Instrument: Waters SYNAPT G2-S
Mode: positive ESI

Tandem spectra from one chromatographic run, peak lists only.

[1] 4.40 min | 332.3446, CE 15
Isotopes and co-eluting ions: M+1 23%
91.050 192
240.274 444
241.278 80
332.344 999

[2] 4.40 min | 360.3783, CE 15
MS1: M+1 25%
58.061 26
91.051 81
206.157 17
268.308 348
269.309 68
360.379 999

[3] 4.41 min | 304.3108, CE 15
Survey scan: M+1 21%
65.034 60
69.065 35
91.050 404
119.124 43
179.000 39
207.017 32
212.243 999
213.245 79
214.246 41
215.140 31
250.973 65
302.110 54
304.310 568

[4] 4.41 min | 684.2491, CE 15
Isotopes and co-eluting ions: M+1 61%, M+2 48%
147.062 119
207.034 238
221.086 200
221.092 133
267.006 205
281.064 293
282.063 113
341.033 999
342.032 461
343.031 176
355.080 142
355.095 223
356.088 181
404.139 102
429.114 408
430.108 239
431.106 73
684.257 336

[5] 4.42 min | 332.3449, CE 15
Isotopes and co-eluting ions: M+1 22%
58.061 17
91.051 172
240.274 487
241.277 97
332.344 999

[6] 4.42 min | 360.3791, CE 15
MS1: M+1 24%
91.051 198
251.150 11
257.118 10
266.327 9
268.309 289
269.303 11
269.312 69
318.865 9
345.720 14
360.379 999

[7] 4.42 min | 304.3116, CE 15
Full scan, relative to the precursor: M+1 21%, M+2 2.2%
58.060 29
91.050 466
92.054 48
109.072 19
205.018 29
212.240 366
213.246 123
218.086 29
229.107 21
237.116 23
248.119 23
250.975 41
262.188 22
293.262 39
304.311 999

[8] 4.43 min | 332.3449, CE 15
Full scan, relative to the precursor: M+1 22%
91.051 209
240.275 467
241.279 77
332.344 999

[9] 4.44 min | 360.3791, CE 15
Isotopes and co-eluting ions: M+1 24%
91.049 155
97.098 24
98.080 34
210.098 38
268.309 802
269.315 122
360.380 999

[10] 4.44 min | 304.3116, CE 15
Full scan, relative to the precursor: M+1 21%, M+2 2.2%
58.060 19
58.074 22
91.050 199
92.055 27
124.075 36
129.067 40
177.078 22
187.099 34
195.123 33
203.005 17
212.241 380
213.243 124
263.097 18
263.164 15
272.124 80
290.246 25
298.740 17
304.310 999

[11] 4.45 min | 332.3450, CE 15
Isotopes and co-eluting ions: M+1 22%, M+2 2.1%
91.050 219
92.054 23
240.274 439
241.277 75
332.345 999

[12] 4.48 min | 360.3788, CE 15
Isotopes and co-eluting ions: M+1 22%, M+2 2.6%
91.051 80
125.043 19
148.079 12
193.018 10
195.088 26
223.115 14
226.070 22
268.305 131
268.310 299
269.310 91
278.966 19
279.101 15
285.143 9
306.184 11
322.709 11
360.379 999

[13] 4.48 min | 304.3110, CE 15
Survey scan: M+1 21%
72.078 21
84.085 17
91.051 241
92.056 20
120.979 23
149.131 21
212.240 405
213.245 43
214.245 57
245.256 40
250.794 14
250.969 13
250.979 31
257.835 18
266.032 19
304.312 999

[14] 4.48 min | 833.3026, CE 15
147.065 311
221.091 630
222.090 161
267.007 297
281.060 918
282.063 217
283.059 221
303.071 110
326.979 165
328.979 116
341.030 219
355.085 999
356.085 579
357.085 284
401.008 149
504.134 160
833.297 361
833.312 379

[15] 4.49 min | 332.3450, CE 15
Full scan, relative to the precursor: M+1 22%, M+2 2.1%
91.051 151
240.275 513
241.278 99
332.345 999

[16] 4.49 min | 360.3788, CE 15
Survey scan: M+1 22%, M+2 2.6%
84.078 55
91.050 125
127.111 14
159.066 12
254.251 11
265.074 23
268.308 320
269.311 40
298.945 20
327.977 10
347.929 12
360.378 999

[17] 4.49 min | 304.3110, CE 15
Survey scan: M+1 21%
91.050 386
92.053 23
119.085 31
130.158 47
157.101 55
187.096 46
201.888 37
202.016 36
210.090 66
212.242 537
213.245 148
247.128 52
248.170 28
248.994 49
250.978 60
250.994 20
266.035 23
304.312 999

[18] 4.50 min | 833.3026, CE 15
147.061 99
207.036 162
207.042 139
221.089 576
222.094 270
223.087 148
267.009 598
281.060 775
283.059 173
341.031 439
343.032 127
355.085 999
356.087 461
357.085 158
416.056 109
417.053 124
430.122 99
833.304 780

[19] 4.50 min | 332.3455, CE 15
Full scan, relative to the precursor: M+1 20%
91.050 152
92.053 17
240.275 398
241.278 55
332.345 999

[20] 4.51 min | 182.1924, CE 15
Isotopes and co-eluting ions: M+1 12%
83.081 115
100.111 115
101.113 47
108.078 52
122.977 24
137.103 60
165.102 58
166.981 24
168.156 31
182.192 999

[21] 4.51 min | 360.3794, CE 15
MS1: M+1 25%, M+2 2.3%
83.909 14
91.051 184
169.060 12
268.273 13
268.308 398
269.309 66
269.318 14
321.149 35
360.378 999

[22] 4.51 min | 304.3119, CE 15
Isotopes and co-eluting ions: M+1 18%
58.059 23
65.032 32
82.062 30
91.051 661
92.054 20
120.054 22
121.061 26
146.075 28
154.068 30
178.964 29
212.242 409
213.242 54
213.249 33
222.149 41
233.282 26
250.975 32
304.312 999

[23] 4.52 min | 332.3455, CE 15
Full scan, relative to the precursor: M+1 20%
91.050 208
92.054 18
240.274 431
241.277 87
332.345 999

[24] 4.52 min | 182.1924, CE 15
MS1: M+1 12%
69.039 59
83.080 72
96.062 66
96.078 166
100.109 51
123.088 41
155.117 56
182.192 999

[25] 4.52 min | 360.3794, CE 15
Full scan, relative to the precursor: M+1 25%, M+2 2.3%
91.051 158
92.051 17
181.791 16
218.199 21
254.258 16
268.309 390
269.310 57
270.252 17
270.322 12
279.911 13
327.971 12
360.379 999

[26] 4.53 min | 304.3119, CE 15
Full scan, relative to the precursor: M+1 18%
70.060 40
72.074 25
91.049 217
92.054 41
105.066 27
106.034 21
124.047 41
152.874 19
211.917 20
212.239 429
213.243 113
231.264 41
232.231 34
247.136 18
248.998 20
250.976 67
266.021 23
304.310 999

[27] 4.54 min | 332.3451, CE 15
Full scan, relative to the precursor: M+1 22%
91.050 213
92.054 13
240.274 338
241.279 97
332.345 999

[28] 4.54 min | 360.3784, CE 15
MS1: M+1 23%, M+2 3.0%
53.921 15
91.050 140
100.110 10
123.115 33
228.892 17
268.309 268
269.308 31
269.315 45
280.340 12
284.053 11
289.294 15
309.833 13
310.963 20
325.225 10
335.213 24
340.264 10
340.883 15
360.380 999

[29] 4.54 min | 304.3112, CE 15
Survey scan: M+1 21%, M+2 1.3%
91.050 413
93.057 37
147.094 67
153.067 25
164.110 26
179.158 85
203.008 39
212.241 675
213.245 37
248.166 34
248.993 46
261.254 31
262.100 62
268.990 22
291.246 33
293.060 21
304.312 999

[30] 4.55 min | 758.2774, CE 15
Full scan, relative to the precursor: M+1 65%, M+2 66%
147.064 266
207.033 252
221.089 370
222.089 125
267.007 184
281.055 245
281.062 999
282.059 258
282.066 184
326.978 316
341.034 334
342.034 207
343.026 92
355.087 385
415.057 213
429.111 108
503.142 107
758.276 606

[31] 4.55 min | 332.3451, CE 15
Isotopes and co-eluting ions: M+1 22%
91.051 237
92.054 21
240.274 564
241.277 76
332.345 999

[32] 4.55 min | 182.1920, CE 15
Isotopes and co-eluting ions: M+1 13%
83.083 190
90.030 73
100.108 339
153.116 43
170.075 37
182.188 214
182.194 999

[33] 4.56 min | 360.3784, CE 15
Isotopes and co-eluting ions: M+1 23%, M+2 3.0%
91.050 104
153.124 11
268.308 324
269.312 81
328.976 11
344.038 10
360.379 999

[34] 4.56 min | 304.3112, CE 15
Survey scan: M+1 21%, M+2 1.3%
58.062 26
91.052 203
92.055 11
115.052 11
136.109 20
177.076 20
205.106 17
211.899 20
212.240 359
212.245 274
213.245 83
222.939 18
226.061 12
289.237 27
289.279 26
291.262 25
298.831 21
304.311 999

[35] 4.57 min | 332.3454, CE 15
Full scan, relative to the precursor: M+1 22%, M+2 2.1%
91.051 195
92.054 22
240.275 489
241.279 118
332.346 999

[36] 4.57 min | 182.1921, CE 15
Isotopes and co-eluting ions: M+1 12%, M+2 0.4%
77.033 50
78.037 49
97.963 36
100.108 79
100.115 27
125.059 21
137.108 41
140.038 45
140.080 39
157.930 84
182.194 999

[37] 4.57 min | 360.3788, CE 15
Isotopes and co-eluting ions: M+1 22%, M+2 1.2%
91.050 120
119.084 33
268.308 511
269.310 82
339.306 20
356.992 17
360.379 999

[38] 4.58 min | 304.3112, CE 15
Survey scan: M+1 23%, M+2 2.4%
65.035 29
91.050 83
103.953 28
150.844 20
193.239 37
212.209 22
212.241 588
213.244 154
229.103 18
245.146 20
246.130 36
248.995 43
250.975 30
251.040 20
304.311 999

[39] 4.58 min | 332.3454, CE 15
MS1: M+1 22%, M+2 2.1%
91.050 143
92.054 24
240.274 449
241.277 71
332.345 999

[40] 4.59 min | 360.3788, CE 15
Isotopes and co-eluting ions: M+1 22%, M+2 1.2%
91.050 139
268.309 579
269.310 95
288.726 20
360.378 999

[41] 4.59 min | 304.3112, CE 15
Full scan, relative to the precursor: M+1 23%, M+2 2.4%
58.059 86
91.051 126
92.052 18
195.001 15
210.269 30
212.241 471
213.247 53
228.228 24
251.081 17
304.311 999

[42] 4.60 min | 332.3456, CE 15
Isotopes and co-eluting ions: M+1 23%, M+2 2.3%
91.050 170
240.275 434
241.277 79
332.345 999

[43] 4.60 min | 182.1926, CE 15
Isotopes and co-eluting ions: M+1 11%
152.079 38
153.113 142
155.119 59
165.802 38
182.192 999

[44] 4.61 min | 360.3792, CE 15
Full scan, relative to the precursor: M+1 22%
91.050 109
91.054 23
268.309 380
269.302 12
269.313 65
270.311 15
360.379 999

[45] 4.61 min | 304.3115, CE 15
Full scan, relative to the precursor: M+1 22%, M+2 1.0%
65.033 37
91.051 363
147.083 57
148.111 69
176.879 59
178.964 54
197.976 66
203.090 59
212.242 757
213.244 130
228.275 37
246.165 36
250.973 101
266.028 39
291.220 63
293.071 36
304.310 999
304.316 470

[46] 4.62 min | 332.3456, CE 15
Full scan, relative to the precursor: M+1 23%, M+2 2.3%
91.051 188
240.275 568
241.279 114
332.345 999

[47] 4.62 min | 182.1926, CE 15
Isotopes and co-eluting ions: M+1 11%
83.081 285
84.087 44
98.066 34
100.109 167
123.078 34
134.847 63
140.936 30
141.098 53
182.191 999

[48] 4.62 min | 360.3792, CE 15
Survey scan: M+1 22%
58.060 18
91.050 94
142.156 23
220.165 17
249.150 13
268.308 358
269.310 97
360.379 999

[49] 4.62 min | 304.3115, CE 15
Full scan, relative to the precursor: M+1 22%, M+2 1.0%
70.062 35
91.051 219
92.054 16
119.082 11
128.042 37
179.158 16
188.147 11
212.241 180
212.250 92
213.243 127
214.246 66
248.997 13
249.989 39
251.970 11
264.132 37
287.178 31
290.225 26
304.312 999

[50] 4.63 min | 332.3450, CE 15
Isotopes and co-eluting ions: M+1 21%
91.051 143
240.275 380
241.277 51
332.346 999

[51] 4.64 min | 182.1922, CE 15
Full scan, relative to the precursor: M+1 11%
68.005 52
71.055 86
100.110 69
110.951 52
139.054 131
153.113 100
182.193 999

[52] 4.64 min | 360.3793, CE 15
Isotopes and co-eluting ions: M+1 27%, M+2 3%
91.050 121
92.054 27
268.308 484
269.309 53
270.312 15
360.378 999

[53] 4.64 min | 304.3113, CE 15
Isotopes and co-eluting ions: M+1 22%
91.051 258
92.054 52
119.060 63
187.134 25
212.242 653
213.242 33
213.249 60
214.249 60
230.235 25
247.175 96
248.996 63
254.887 69
259.222 33
265.024 36
266.033 30
267.009 80
288.246 52
304.310 999

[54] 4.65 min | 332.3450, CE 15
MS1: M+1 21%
91.051 169
92.054 27
240.275 458
241.277 108
242.281 19
332.346 999

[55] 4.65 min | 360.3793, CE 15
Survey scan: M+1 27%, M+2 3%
77.033 13
91.050 115
183.069 15
236.151 14
248.162 13
268.309 425
268.915 17
269.309 50
269.314 35
284.075 20
360.379 999

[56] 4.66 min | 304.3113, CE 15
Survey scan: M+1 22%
91.050 346
92.056 17
176.108 25
189.162 29
202.223 16
212.242 539
213.240 92
214.237 27
217.226 26
248.994 28
266.031 23
281.157 41
288.240 43
304.313 999

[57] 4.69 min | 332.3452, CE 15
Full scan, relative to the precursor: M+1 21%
91.050 240
92.054 16
240.275 488
241.278 120
332.345 999

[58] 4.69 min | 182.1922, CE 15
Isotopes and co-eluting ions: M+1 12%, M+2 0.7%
67.049 50
83.080 36
100.110 159
111.088 55
121.046 47
122.990 46
131.057 24
170.917 38
182.191 999

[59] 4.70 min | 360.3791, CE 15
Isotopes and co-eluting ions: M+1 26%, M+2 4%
91.048 86
91.051 40
92.054 24
236.981 14
268.308 444
269.314 70
270.314 23
319.879 14
345.229 23
360.379 999

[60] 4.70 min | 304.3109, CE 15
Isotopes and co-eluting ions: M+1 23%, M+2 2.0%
91.020 45
91.051 460
92.054 31
92.058 20
95.083 20
137.105 33
147.076 18
156.111 18
177.105 28
199.125 26
203.002 20
212.241 474
239.918 19
267.006 45
273.295 46
289.776 24
293.171 47
304.311 999

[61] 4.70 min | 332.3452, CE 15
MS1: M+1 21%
91.050 215
92.055 19
240.275 543
241.279 89
332.346 999

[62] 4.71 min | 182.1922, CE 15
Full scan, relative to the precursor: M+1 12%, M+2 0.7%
83.082 153
96.053 36
100.108 366
139.077 87
141.886 49
182.192 999

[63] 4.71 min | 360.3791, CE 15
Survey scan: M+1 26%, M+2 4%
91.051 149
268.307 491
269.310 101
360.378 999

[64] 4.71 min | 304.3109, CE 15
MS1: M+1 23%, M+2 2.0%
59.064 18
91.050 277
120.079 16
132.080 18
138.067 31
176.118 16
212.185 13
212.233 44
212.240 158
212.246 81
212.251 25
213.244 88
245.150 33
245.219 46
250.977 25
267.004 20
293.166 12
304.311 999

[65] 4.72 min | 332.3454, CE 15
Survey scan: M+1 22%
91.051 220
92.053 16
240.275 435
241.277 105
332.346 999

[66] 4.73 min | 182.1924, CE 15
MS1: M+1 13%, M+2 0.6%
58.998 59
61.887 62
61.927 39
62.059 52
83.081 87
100.108 142
106.066 173
109.075 52
111.068 36
149.022 95
180.164 106
182.189 603
182.194 999

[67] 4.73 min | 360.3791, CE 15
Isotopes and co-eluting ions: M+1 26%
91.050 98
105.040 11
268.309 347
269.311 101
280.240 11
318.891 14
357.750 11
360.379 999

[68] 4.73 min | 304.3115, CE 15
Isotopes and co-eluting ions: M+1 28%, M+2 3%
91.051 397
104.031 28
123.092 30
131.082 43
175.067 23
176.038 25
178.146 36
181.983 36
207.107 33
212.242 493
212.248 85
213.244 129
214.253 99
243.198 696
246.132 26
248.997 42
290.198 27
304.310 999

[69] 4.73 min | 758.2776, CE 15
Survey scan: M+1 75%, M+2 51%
73.043 171
147.065 357
207.036 302
221.090 343
223.091 144
281.061 999
282.064 301
326.977 229
341.032 300
342.029 199
355.087 240
356.087 132
415.057 261
416.054 112
429.113 219
430.110 143
503.137 133
758.278 573

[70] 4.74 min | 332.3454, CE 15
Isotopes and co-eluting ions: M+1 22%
91.051 187
240.275 452
241.278 93
332.345 999

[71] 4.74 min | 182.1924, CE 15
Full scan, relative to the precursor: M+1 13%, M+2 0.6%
83.082 219
86.930 42
100.084 49
100.109 37
153.113 127
182.192 999

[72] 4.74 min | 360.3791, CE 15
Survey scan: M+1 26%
91.050 108
246.092 15
268.309 352
268.863 12
269.313 58
278.152 13
360.378 999

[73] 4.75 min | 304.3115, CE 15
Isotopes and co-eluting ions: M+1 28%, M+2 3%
59.065 38
91.050 548
92.054 152
131.083 65
144.928 51
155.092 63
161.072 41
165.032 46
178.059 69
194.080 50
206.156 41
212.240 800
213.240 60
213.822 49
233.194 53
250.971 32
289.245 74
304.314 999

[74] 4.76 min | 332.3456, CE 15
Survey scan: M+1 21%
91.050 155
92.054 19
240.275 486
241.278 87
251.885 32
332.346 999
